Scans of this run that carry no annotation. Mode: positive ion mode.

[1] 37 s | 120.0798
dominant (over 50%): 120.0801
minor (5 to 20%): 103.0548 96.9939 77.0393
trace (up to 5%): 117.0432 93.0695 112.9808 97.9897 80.9799 94.0756 116.0039

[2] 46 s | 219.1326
dominant (over 50%): 173.1285 219.1315
major (20 to 50%): 132.1028 217.1064 86.0925
minor (5 to 20%): 126.0417 175.0833 87.0567 178.9714 213.9381 145.0261 177.0067 201.1014 133.1049 117.0680 129.1109 214.9329 194.9441

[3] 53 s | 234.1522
dominant (over 50%): 132.1029 187.1399 169.1307 133.1052 215.1391 86.0958
major (20 to 50%): 232.0888 123.1131 205.1575 145.0130 135.0004 208.0251 84.9581 188.1403 204.9374 150.1083 152.0052 207.0277

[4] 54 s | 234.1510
dominant (over 50%): 132.1014 187.1411
major (20 to 50%): 87.0997 215.1351 86.0945 133.1071 215.0823 101.0705 234.1513 159.0394
minor (5 to 20%): 84.0431 117.9989 84.9597 181.0371 142.1187 141.1346 193.9429 210.9609

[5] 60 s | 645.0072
dominant (over 50%): 645.0146 164.9246
major (20 to 50%): 297.7636 376.9319 459.5240 164.0353 538.6651 476.4721 507.9093 449.4754 378.7318 575.0772 354.3401 374.9979 509.6110 551.9881 603.0210 642.0060

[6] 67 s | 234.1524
dominant (over 50%): 132.1039
major (20 to 50%): 130.0868 234.1539 215.1502 126.0539 210.9539
minor (5 to 20%): 132.0796 86.0942 202.8606 173.0402 216.9122 199.1071 206.9450 84.9578 143.1120 212.9473

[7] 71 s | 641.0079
dominant (over 50%): 477.9974 518.0032 556.3804 602.0272 619.9469 592.8156 623.0508 269.9352 164.9152 247.9064 250.0358
major (20 to 50%): 314.9184 576.9464 464.0514 574.0622 582.0291 520.9323

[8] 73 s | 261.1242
dominant (over 50%): 128.0349 84.0800 158.1196 250.9436 243.8970 218.9683 208.9781 129.0947 169.0176 95.0825 147.1085
major (20 to 50%): 244.1329 254.8987

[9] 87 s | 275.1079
dominant (over 50%): 275.1076
minor (5 to 20%): 259.1082 250.7408 205.0101 268.9327 115.0076 134.9983 115.9625
trace (up to 5%): 221.1191 219.1145 132.1012 260.1198 210.9352 186.7958

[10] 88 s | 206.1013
dominant (over 50%): 188.0709 146.0583
major (20 to 50%): 143.0751 189.0762 159.0898
minor (5 to 20%): 144.0781 160.0911 147.0596 118.0637 115.0523 140.0037 170.0599 206.1006 145.0614 131.0637 132.0766 146.0338
trace (up to 5%): 117.0717

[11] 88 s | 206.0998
dominant (over 50%): 188.0696
major (20 to 50%): 146.0589
minor (5 to 20%): 189.0710 144.0768
trace (up to 5%): 115.0545 118.0642 132.0754 170.0595 85.8629 130.0811 99.0067 159.0507 117.0603 107.0874 190.0777 159.0038 147.0426

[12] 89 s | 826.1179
dominant (over 50%): 622.0281
major (20 to 50%): 188.0671 623.0365
minor (5 to 20%): 205.0953 366.9060 427.9612 710.9834 721.8371 243.9348 173.0787 639.9738 163.0101 122.0568 206.0996 476.0081 495.3495 523.0455 558.0154

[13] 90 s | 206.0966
dominant (over 50%): 188.0698
major (20 to 50%): 146.0587
minor (5 to 20%): 189.0713 147.0602 144.0803 118.0666 142.0663
trace (up to 5%): 117.0622 132.0828 170.0558 115.0521 119.0696 118.0469 159.0902 160.0737

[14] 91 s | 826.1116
dominant (over 50%): 622.0258
major (20 to 50%): 188.0706
minor (5 to 20%): 205.0969 622.9808 193.0884 317.0755 372.9742 615.9348 341.0522 246.9198 746.9823 271.9091 292.9232 348.9528 477.9820 201.0858 385.0540 390.7925

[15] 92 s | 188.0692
dominant (over 50%): 188.0698
major (20 to 50%): 146.0579
minor (5 to 20%): 181.9481 144.0779 159.0308 114.9732 118.0629 119.9478 164.9819 170.0568 159.1153 159.0102 97.9665 141.9481 163.9369
trace (up to 5%): 128.9471 117.0102

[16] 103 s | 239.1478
dominant (over 50%): 89.0595 133.0846 239.1465
major (20 to 50%): 177.1143
minor (5 to 20%): 151.0937 167.0965 233.9161 136.9056 196.9219 139.0847 134.0925 140.9987 90.0660 229.0247
trace (up to 5%): 206.0942 216.9128 109.9606

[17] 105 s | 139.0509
dominant (over 50%): 139.0517
minor (5 to 20%): 126.0496 121.0400 126.9612
trace (up to 5%): 100.0262

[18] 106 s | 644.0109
dominant (over 50%): 644.0135
major (20 to 50%): 641.0079
minor (5 to 20%): 238.9482 602.0095 534.0103 481.9774 259.1163 603.0344 329.0527 490.0104 332.9420 461.0485 543.1520 641.5004 642.2161 261.1287 318.0280 523.0012

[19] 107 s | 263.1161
dominant (over 50%): 261.1296
trace (up to 5%): 157.0470 248.2433 218.1034

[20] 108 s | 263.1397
dominant (over 50%): 261.1295
trace (up to 5%): 258.1182

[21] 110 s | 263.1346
dominant (over 50%): 261.1292
major (20 to 50%): 263.1376

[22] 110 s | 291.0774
dominant (over 50%): 289.0889
major (20 to 50%): 291.0777
minor (5 to 20%): 219.1709 136.0737 284.0115 221.0540 222.0245 105.0301 265.1027 130.1039 249.0818 195.0562 84.0470 265.0571 177.1014 189.0419 205.0077 159.0310

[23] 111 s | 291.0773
dominant (over 50%): 289.0896
major (20 to 50%): 291.0789
minor (5 to 20%): 136.0722 182.0842 242.1106 272.9986 163.0314 230.9950 169.9669 123.0231 177.0372 203.0560 231.0861 227.2020
trace (up to 5%): 239.0230 270.0309 273.8878 218.9950

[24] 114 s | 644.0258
dominant (over 50%): 640.9988 642.0133 601.2289 583.1635 641.2515 562.0013 426.9140 585.0928 602.0296 358.0100 521.9924
major (20 to 50%): 440.8716 539.9956 401.9205 446.1068 502.1047 641.5018 311.9330

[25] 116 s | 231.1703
dominant (over 50%): 231.1670
minor (5 to 20%): 116.0699 132.1033 117.0737 86.0971 185.1608 219.0770 188.9109 214.0747 130.0793 146.0600 177.0900 189.0902 153.0997 221.0321

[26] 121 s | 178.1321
dominant (over 50%): 119.0476 91.0535 84.9623 155.0471
major (20 to 50%): 150.0191 135.8978 149.9380

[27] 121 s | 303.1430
dominant (over 50%): 189.1231 187.1038 152.9990 284.1479 274.8817 218.9978 257.1691 284.1120
major (20 to 50%): 157.1035 206.9247 217.1030 301.1408 235.9836 159.1190

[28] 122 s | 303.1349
dominant (over 50%): 130.0681 301.1679 257.1960 297.2318 154.9644 205.1210 217.1122 86.0963
major (20 to 50%): 112.1099 181.0917 154.0617 238.0099 233.1103

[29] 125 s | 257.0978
dominant (over 50%): 257.0987
minor (5 to 20%): 239.1412 244.0204 184.9923 244.0803 207.0475 196.0307 224.0472 214.9501 161.0114 196.0819 252.9506
trace (up to 5%): 230.0513 152.0689

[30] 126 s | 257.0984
dominant (over 50%): 257.0988
trace (up to 5%): 239.1482 133.0871 195.1086 161.0136 176.0983 86.0960 247.2084 208.0033 124.0465 136.0676 183.9166 158.9291 177.0817

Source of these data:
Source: Homo sapiens
Acquired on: maXis impact HD
Preparation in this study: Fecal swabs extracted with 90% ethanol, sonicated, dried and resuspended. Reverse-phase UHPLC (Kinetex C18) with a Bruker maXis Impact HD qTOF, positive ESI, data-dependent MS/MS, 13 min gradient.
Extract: 90% ethanol-water
Method: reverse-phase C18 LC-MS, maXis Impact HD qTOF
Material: stool (fecal swab)
Study: American Gut Phase 1 - Metabolomics
